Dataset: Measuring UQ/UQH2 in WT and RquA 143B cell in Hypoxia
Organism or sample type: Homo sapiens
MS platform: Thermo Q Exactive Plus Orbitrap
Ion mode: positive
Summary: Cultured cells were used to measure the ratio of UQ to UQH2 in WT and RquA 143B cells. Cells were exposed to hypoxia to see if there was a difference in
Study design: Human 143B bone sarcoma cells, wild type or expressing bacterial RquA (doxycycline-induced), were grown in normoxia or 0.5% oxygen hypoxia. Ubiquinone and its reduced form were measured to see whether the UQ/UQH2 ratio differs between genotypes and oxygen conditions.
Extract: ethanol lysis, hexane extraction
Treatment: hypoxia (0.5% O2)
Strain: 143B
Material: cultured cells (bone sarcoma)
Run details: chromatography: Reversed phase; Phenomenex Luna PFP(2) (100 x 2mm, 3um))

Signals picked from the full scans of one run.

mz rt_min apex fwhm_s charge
878.603 0.86 2.1e5 2 1
796.542 0.87 7.6e5 2 -
751.522 0.87 5.9e5 2 -
830.548 0.87 4.4e5 2 1
797.543 0.87 3.3e5 2 -
835.602 0.87 2.9e5 7 -
773.493 0.87 2.2e5 2 -
752.516 0.89 1.6e6 2 1
790.553 0.90 3.5e5 2 -
791.526 0.90 3.0e5 5 -
776.650 0.90 2.5e5 17 -
708.488 0.91 2.5e6 2 1
760.469 0.91 2.4e5 4 -
742.503 0.91 2.3e5 2 -
790.625 0.93 3.8e5 5 -
664.462 0.93 3.5e6 2 1
704.519 0.93 3.5e5 13 -
698.470 0.93 2.2e5 2 1
702.500 0.94 4.2e5 2 -
835.610 0.94 2.2e5 30 -
703.592 0.95 2.1e5 2 -
775.637 0.96 1.3e6 69 -
742.570 0.96 2.1e5 28 -
620.437 0.96 4.4e6 2 1
658.473 0.96 4.0e5 2 1
780.560 0.96 4.1e5 49 -
790.647 0.97 4.1e5 9 -
746.606 0.97 1.2e7 69 1
734.570 0.97 6.6e6 69 1
720.590 0.97 3.3e6 69 1
815.707 0.97 1.2e6 70 -
796.619 0.97 1.1e6 63 1
812.614 0.97 8.6e5 50 -
800.628 0.97 5.9e5 68 -
798.640 0.97 5.9e5 65 -
693.559 0.97 4.2e5 49 -
627.534 0.97 4.8e5 69 -
760.471 0.97 2.8e5 1 -
722.597 0.98 3.7e5 69 -
614.448 0.99 3.2e5 2 1
733.556 0.99 2.4e5 32 -
760.469 1.00 2.9e5 3 -
703.574 1.01 2.7e5 42 -
688.521 1.02 1.9e5 3 1
704.536 1.03 2.6e5 1 -
799.652 1.05 3.0e5 66 -
801.635 1.05 2.8e5 20 -
644.495 1.05 2.0e5 3 1
628.536 1.06 2.2e5 38 -
760.470 1.07 3.0e5 3 -
600.467 1.08 2.1e5 3 1
776.563 1.14 6.8e5 9 -
838.637 1.17 5.2e5 70 -
760.585 1.17 2.2e7 69 1
768.554 1.17 5.7e6 54 1
718.547 1.17 2.0e6 64 1
750.525 1.18 2.8e5 3 -
790.647 1.18 4.0e5 38 -
760.470 1.20 2.9e5 1 -
730.544 1.22 4.2e5 61 -
663.450 1.22 3.0e5 2 -
704.523 1.24 2.3e5 5 -
614.484 1.25 2.6e5 3 1
760.362 1.25 2.1e5 39 -
750.544 1.26 2.2e5 13 -
704.539 1.26 1.8e5 2 -
614.623 1.30 4.8e5 10 1
612.608 1.30 4.8e5 13 1
704.542 1.33 1.9e5 5 -
716.555 1.36 1.9e5 4 -
733.558 1.37 1.8e5 13 -
839.640 1.43 2.6e5 70 -
760.470 1.44 3.4e5 3 -
628.503 1.46 2.4e5 2 1
801.644 1.54 2.4e5 26 -
817.714 1.56 2.4e5 69 -
733.562 1.56 1.8e5 7 -
744.565 1.60 2.5e6 47 1
776.546 1.60 1.5e6 46 1
663.452 1.62 4.4e5 2 -
664.446 1.62 1.9e5 2 1
603.533 1.78 2.9e5 41 -
760.470 1.87 2.7e5 2 -
760.470 1.90 2.6e5 2 -
663.452 1.95 2.9e5 1 -
795.579 1.98 6.6e5 45 -
801.650 1.98 2.0e5 2 -
760.469 2.00 2.7e5 1 -
760.470 2.08 3.0e5 6 -
840.655 2.08 2.1e5 12 -
801.654 2.11 2.1e5 11 -
615.626 2.12 2.5e5 1 1
760.470 2.16 2.6e5 1 -
801.659 2.24 2.2e5 13 -
615.627 2.26 1.8e5 3 1
807.572 2.27 8.2e5 37 -
806.569 2.28 1.6e6 38 -
801.656 2.38 1.9e5 1 -
663.451 2.41 4.3e5 1 -
612.610 2.42 3.5e5 7 1
614.622 2.46 4.1e5 7 -
801.660 2.48 2.1e5 7 -
752.559 2.50 2.8e6 61 -
785.583 2.53 2.3e5 76 -
833.587 2.54 6.4e5 43 -
757.555 2.54 2.4e5 17 -
742.573 2.54 2.1e5 7 -
728.522 2.55 5.7e5 57 1
832.584 2.56 1.1e6 40 -
675.543 2.56 5.2e5 19 1
801.659 2.56 2.2e5 11 -
753.562 2.56 1.3e6 61 -
663.452 2.60 4.3e5 2 1
760.470 2.62 2.3e5 5 1
862.632 2.62 3.9e5 8 1
701.560 2.84 3.9e5 24 -
702.546 2.85 5.2e5 57 -
760.470 2.85 2.0e5 7 -
709.547 2.90 2.3e5 58 -
706.538 2.94 1.0e7 68 1
614.622 3.02 2.9e5 1 1
612.610 3.02 2.7e5 1 1
632.636 3.06 1.9e5 40 -
708.544 3.06 1.1e6 68 -
783.571 3.07 1.4e6 91 -
760.470 3.11 1.8e5 4 -
689.559 3.13 4.1e5 28 -
605.546 3.20 2.4e5 76 -
630.627 3.27 2.1e5 4 1
647.457 3.27 1.8e5 0 -
663.452 3.27 4.2e5 1 1
782.568 3.27 2.7e6 92 -
801.665 3.31 1.8e5 40 -
637.306 3.33 2.1e5 5 -
654.330 3.33 1.9e5 6 1
754.559 3.43 6.2e5 103 -
791.606 3.43 1.8e5 5 -
776.650 3.46 2.8e5 55 -
791.617 3.46 1.9e5 3 -
632.638 3.57 2.0e5 1 1
612.608 3.59 3.2e5 12 -
614.622 3.59 3.2e5 14 1
663.453 3.66 2.8e5 3 1
722.563 3.76 2.1e5 6 -
700.573 3.76 1.4e6 7 1
682.562 3.76 5.1e5 7 1
791.615 3.76 1.8e5 1 -
815.705 3.81 8.9e5 1 -
663.452 3.82 2.2e5 1 1
725.555 3.83 4.5e5 20 1
785.576 3.84 1.9e5 4 -
703.481 3.84 2.0e5 1 -
755.561 3.84 2.7e5 74 -
817.694 3.85 2.4e5 3 -
785.598 3.86 1.9e5 3 -
719.576 3.89 4.8e5 17 -
703.575 3.89 1.4e7 25 1
788.615 3.89 1.3e7 17 1
732.554 3.89 9.6e6 61 1
786.600 3.89 8.7e6 17 1
774.635 3.89 4.4e6 17 1
762.598 3.89 4.0e6 31 1
772.621 3.89 3.5e6 17 1
748.618 3.89 3.0e6 17 -
808.583 3.89 2.7e6 24 1
813.688 3.89 2.0e6 14 -
770.590 3.89 1.3e6 31 -
778.572 3.89 1.2e6 18 1
822.634 3.89 8.2e5 18 -
816.687 3.89 7.9e5 11 -
812.621 3.89 7.5e5 18 -
791.630 3.89 4.1e5 17 -
825.655 3.89 3.8e5 17 -
803.659 3.89 3.1e5 17 -
801.660 3.89 2.9e5 17 -
722.601 3.89 2.0e5 14 -
866.667 3.89 2.0e5 17 -
760.470 3.89 2.0e5 7 -
790.625 3.92 1.8e6 17 -
802.659 3.92 6.5e5 17 -
785.599 3.92 2.6e5 2 -
828.672 3.92 2.5e5 17 -
758.569 3.92 5.5e6 17 -
815.681 3.92 1.4e6 16 -
749.623 3.92 1.2e6 17 -
836.621 3.92 8.7e5 27 1
824.650 3.92 7.6e5 17 -
771.594 3.92 6.4e5 30 -
800.645 3.92 5.2e5 17 -
823.638 3.92 3.9e5 22 -
817.687 3.92 3.2e5 6 -
826.665 3.92 2.4e5 17 -
863.643 3.92 2.0e5 20 -
864.650 3.92 3.1e5 18 -
840.655 3.92 2.5e5 18 -
814.631 3.93 2.3e6 17 -
798.633 3.93 6.8e5 18 -
750.644 3.93 2.6e5 11 -
842.668 3.93 2.6e5 16 -
848.654 3.93 2.3e5 18 1
612.607 3.94 1.1e6 3 -
776.657 3.94 6.0e5 17 -
615.626 3.94 5.0e5 3 -
785.601 3.94 2.4e5 1 -
845.680 3.94 1.8e5 20 -
759.572 3.94 2.6e6 17 -
799.643 3.94 3.4e5 17 -
663.452 3.95 2.3e5 1 1
702.586 3.97 4.0e5 2 -
820.617 3.98 9.0e5 18 -
812.506 3.98 1.9e5 2 -
690.545 3.98 4.4e5 15 -
705.585 3.98 2.0e6 16 -
870.692 3.99 4.2e5 18 -
850.665 3.99 2.7e5 18 -
821.622 4.00 5.0e5 18 -
862.633 4.00 3.2e5 18 -
767.575 4.00 2.5e5 18 -
691.546 4.00 2.0e5 16 -
781.589 4.00 1.9e5 15 -
784.583 4.01 8.3e5 20 -
792.587 4.01 6.6e5 16 -
766.573 4.01 4.9e5 18 -
852.683 4.01 2.8e5 16 -
702.546 4.01 1.8e5 6 -
844.676 4.01 3.1e5 19 -
871.696 4.02 2.4e5 19 -
834.599 4.03 5.4e5 17 1
780.578 4.03 4.7e5 23 -
785.582 4.03 3.7e5 14 -
750.625 4.03 1.8e5 3 -
796.597 4.05 1.6e6 15 1
793.591 4.05 3.4e5 14 -
738.506 4.05 5.9e5 11 -
614.622 4.06 1.6e6 14 1
612.607 4.06 1.6e6 14 1
610.592 4.06 2.3e5 25 -
739.511 4.07 2.9e5 11 -
628.194 4.07 4.5e5 1 1
816.652 4.08 5.6e5 4 -
804.579 4.08 2.7e5 10 -
616.635 4.09 3.2e5 13 1
764.520 4.09 2.2e5 2 -
874.602 4.12 1.9e5 3 2
830.571 4.13 2.1e5 2 1
831.084 4.14 1.9e5 2 1
728.608 4.15 3.2e5 2 1
962.654 4.15 2.1e5 1 1
764.507 4.16 2.6e5 6 1
815.691 4.17 3.1e5 1 -
798.601 4.17 3.4e5 1 1
803.541 4.17 2.2e5 1 -
815.629 4.21 1.8e5 10 -
632.395 4.22 8.7e5 2 1
660.421 4.22 1.9e5 2 1
967.668 4.22 1.8e5 2 2
702.214 4.23 8.8e5 1 1
615.368 4.23 8.7e5 2 1
934.641 4.23 3.2e6 1 1
939.593 4.23 3.4e5 1 1
607.391 4.23 3.2e5 1 1
690.541 4.23 2.8e5 2 1
946.159 4.23 1.9e5 2 1
674.515 4.24 3.7e5 1 1
945.659 4.24 2.1e5 2 1
725.517 4.24 4.5e5 2 1
721.576 4.24 2.9e5 2 1
923.645 4.24 2.1e5 2 2
901.631 4.25 2.5e5 2 2
751.532 4.26 6.6e5 2 1
806.612 4.28 4.7e5 1 1
811.574 4.28 4.7e5 1 -
777.545 4.28 3.4e5 2 -
812.589 4.28 2.9e5 1 -
711.539 4.30 5.1e5 2 1
665.432 4.30 3.0e5 1 1
707.553 4.30 2.4e5 1 1
682.454 4.30 1.9e5 1 1
937.663 4.30 1.8e5 2 2
972.735 4.31 2.0e5 7 1
813.580 4.31 2.5e5 2 -
647.421 4.31 2.4e5 2 1
619.410 4.31 1.9e5 1 1
782.575 4.31 2.2e5 1 1
737.554 4.32 5.4e5 2 1
830.653 4.32 4.2e5 2 1
695.443 4.32 2.2e5 1 -
763.583 4.33 3.0e5 1 -
808.586 4.33 2.2e5 1 -
804.636 4.33 1.9e5 2 1
696.473 4.33 5.7e5 1 1
679.448 4.34 1.2e6 1 1
776.232 4.34 4.9e5 1 1
753.549 4.35 1.2e6 2 1
748.600 4.35 9.7e5 2 1
774.619 4.36 1.4e6 3 1
810.603 4.36 2.1e5 1 -
779.563 4.36 2.0e6 2 1
800.632 4.36 1.9e5 3 1
805.576 4.37 3.1e5 2 1
815.605 4.38 2.9e5 2 1
763.600 4.39 1.9e5 5 -
647.421 4.42 2.1e5 2 1
767.577 4.44 7.0e5 1 -
739.569 4.44 1.1e7 2 1
765.586 4.44 5.0e6 1 -
756.551 4.44 3.6e5 6 -
660.529 4.44 2.9e5 1 1
633.507 4.44 2.1e5 3 1
735.615 4.44 1.4e6 1 1
755.558 4.44 6.6e5 5 -
791.622 4.44 5.7e5 5 -
693.551 4.44 2.1e5 6 -
832.663 4.45 1.3e7 5 1
642.583 4.45 1.9e5 2 1
806.649 4.45 6.5e6 3 1
706.537 4.45 2.8e6 6 -
814.627 4.45 2.0e6 6 1
798.640 4.45 5.7e5 2 -
797.615 4.45 5.7e5 1 -
817.621 4.45 5.5e5 3 1
838.626 4.45 5.2e5 6 -
794.598 4.45 5.1e5 3 -
800.650 4.45 4.7e5 6 1
823.640 4.45 4.6e5 6 -
837.604 4.45 3.9e5 1 -
784.683 4.45 3.6e6 2 -
600.432 4.46 5.6e5 2 -
625.444 4.46 3.9e5 2 1
605.619 4.46 3.4e5 2 -
785.684 4.46 1.9e6 2 -
766.674 4.46 1.8e6 1 1
843.628 4.46 1.1e6 2 -
822.633 4.46 9.9e5 6 -
604.604 4.46 9.1e5 2 -
848.645 4.46 8.1e5 6 1
844.653 4.46 7.5e5 3 -
622.613 4.46 3.2e5 2 -
972.738 4.46 2.5e5 4 1
839.634 4.46 2.4e5 6 -
728.533 4.46 2.2e5 2 -
994.721 4.46 1.8e5 4 1
787.596 4.46 2.9e6 6 -
648.630 4.46 6.1e5 4 1
858.686 4.46 5.5e5 4 1
864.652 4.46 4.1e5 6 1
845.668 4.46 3.7e5 4 -
615.624 4.46 3.4e5 1 -
728.525 4.46 2.1e5 1 1
892.687 4.46 1.9e5 6 1
630.619 4.46 1.8e6 5 1
796.605 4.46 1.4e6 6 -
809.582 4.46 1.4e6 3 -
797.589 4.46 7.0e5 2 -
778.566 4.46 6.0e5 4 -
870.692 4.46 5.9e5 6 1
752.558 4.46 5.1e5 4 -
764.502 4.46 4.7e5 2 -
804.580 4.46 3.2e5 2 -
792.684 4.47 3.1e6 4 1
816.645 4.47 7.8e5 6 -
703.575 4.47 6.4e5 6 1
842.667 4.47 3.3e5 6 -
615.636 4.47 3.3e5 1 1
896.708 4.47 2.4e5 6 -
920.705 4.47 1.9e5 5 1
810.692 4.47 6.3e6 4 1
786.592 4.47 5.7e6 6 -
781.580 4.47 1.1e7 2 1
866.666 4.47 2.7e5 6 -
788.615 4.48 1.1e7 6 -
812.704 4.48 4.1e6 3 1
807.597 4.48 3.9e6 2 -
808.579 4.48 3.3e6 2 -
775.640 4.48 1.9e6 6 1
650.645 4.48 1.3e6 3 1
770.603 4.48 8.3e5 6 -
850.657 4.48 6.3e5 6 -
803.657 4.48 4.4e5 5 -
828.673 4.48 3.0e5 6 1
679.488 4.48 2.4e5 1 -
841.646 4.48 1.8e5 3 -
759.573 4.48 1.9e6 6 -
754.575 4.48 1.0e6 4 -
667.531 4.48 3.1e5 2 -
605.547 4.48 1.9e5 2 -
753.581 4.48 1.4e6 3 -
658.539 4.48 4.2e5 2 -
834.680 4.48 6.5e6 3 1
789.619 4.48 5.2e6 6 -
758.570 4.48 3.9e6 6 -
733.557 4.48 1.7e6 6 -
663.495 4.48 9.6e5 2 1
802.654 4.48 9.3e5 5 -
689.512 4.48 5.6e5 2 -
862.630 4.48 3.9e5 6 -
717.424 4.48 2.6e5 2 1
975.750 4.48 2.4e5 4 -
779.585 4.49 7.8e5 4 -
780.574 4.49 6.0e5 3 -
